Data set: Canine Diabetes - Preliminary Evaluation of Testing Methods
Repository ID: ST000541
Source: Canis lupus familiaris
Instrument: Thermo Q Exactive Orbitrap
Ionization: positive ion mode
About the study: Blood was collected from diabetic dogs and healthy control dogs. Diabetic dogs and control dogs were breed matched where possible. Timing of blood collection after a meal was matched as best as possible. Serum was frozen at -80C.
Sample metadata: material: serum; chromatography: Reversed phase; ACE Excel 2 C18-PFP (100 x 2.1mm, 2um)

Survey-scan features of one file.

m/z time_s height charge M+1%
102.0633 410 7.9e4 - -
170.1173 410 7.8e4 - -
90.5503 410 7.5e4 - -
165.1126 411 1.8e5 - -
187.0939 411 1.2e5 - -
152.0704 411 1.1e5 - -
143.0701 411 8.5e4 - -
92.5223 412 6.0e5 - -
221.0916 412 4.9e5 - -
220.1174 412 3.6e5 - -
122.0963 412 2.4e5 1 10
210.1120 412 2.1e5 - -
211.0938 412 7.6e4 - -
216.0665 413 1.2e5 - -
111.0437 415 4.3e5 - -
129.0547 415 3.4e5 - -
83.5169 415 1.3e5 - -
125.0307 415 8.0e4 - -
195.0682 415 7.5e4 - -
229.0692 416 1.2e5 - -
230.1385 416 1.1e5 - -
207.0873 416 8.2e4 - -
183.0989 417 4.8e5 - -
143.1065 417 3.0e5 - -
173.1282 417 2.7e5 - -
125.0961 417 8.8e4 - -
90.5067 417 1.0e5 - -
85.0759 417 7.8e4 - -
212.2060 418 2.7e5 2 30
231.1335 418 2.1e5 - -
311.1230 418 1.8e5 - -
77.9986 418 1.6e5 - -
165.0580 418 1.5e5 - -
141.8066 418 1.4e5 3 32
224.1277 418 1.0e5 - -
244.1538 418 8.4e4 - -
195.1125 420 3.9e5 - -
160.0966 420 2.1e5 - -
255.9433 420 9.3e4 - -
178.1223 420 5.2e5 1 11
91.0242 420 2.8e5 - -
104.1067 420 9.1e4 - -
134.0444 421 2.7e5 - -
171.1124 421 1.9e5 - -
134.0361 422 3.7e5 - -
218.9838 422 9.3e4 - -
129.0547 423 2.3e5 - -
248.1308 423 1.9e5 - -
208.1327 423 1.8e5 - -
122.5280 423 1.1e5 - -
216.1590 423 8.3e4 - -
147.0651 423 8.1e4 - -
239.1483 424 7.3e5 - -
261.1302 424 6.4e5 1 11
256.1747 424 5.3e5 - -
284.2061 424 2.0e5 - -
165.5414 425 7.2e5 - -
154.0334 425 3.7e5 - -
107.0487 425 2.0e5 - -
136.0730 425 1.9e5 - -
156.0418 425 1.7e5 - -
146.0635 425 1.6e5 - -
232.0575 425 1.4e5 - -
113.0596 425 6.1e5 - -
126.0387 425 2.7e5 - -
308.1166 425 1.2e5 - -
141.0542 425 7.6e4 - -
142.0861 426 4.1e5 - -
140.5518 426 3.9e5 - -
77.9985 426 1.7e5 - -
72.0808 426 1.2e5 - -
182.0790 426 1.0e5 - -
94.5210 426 7.6e4 - -
172.0964 427 4.9e5 - -
194.0784 427 4.5e5 - -
244.1539 427 1.7e5 - -
83.5169 427 1.7e5 - -
247.1282 428 6.9e5 - -
230.1383 428 3.1e5 - -
123.0402 429 1.1e5 - -
152.9469 429 1.0e5 - -
82.0192 429 8.1e4 - -
261.1438 430 7.5e5 - -
158.0961 430 1.2e5 - -
255.1332 430 7.1e5 - -
275.1094 430 1.5e5 - -
158.0270 430 1.3e5 - -
184.0963 430 1.0e5 - -
227.1384 430 8.6e4 - -
270.1541 430 8.0e4 - -
130.0497 431 3.1e5 - -
158.0376 431 2.8e5 - -
178.5509 431 2.5e5 - -
88.0232 431 2.5e5 - -
258.0764 431 1.8e5 - -
167.0434 431 1.6e5 - -
240.1224 431 1.6e5 - -
249.1206 431 9.0e4 - -
231.1697 432 4.1e5 - -
138.0911 432 8.0e4 - -
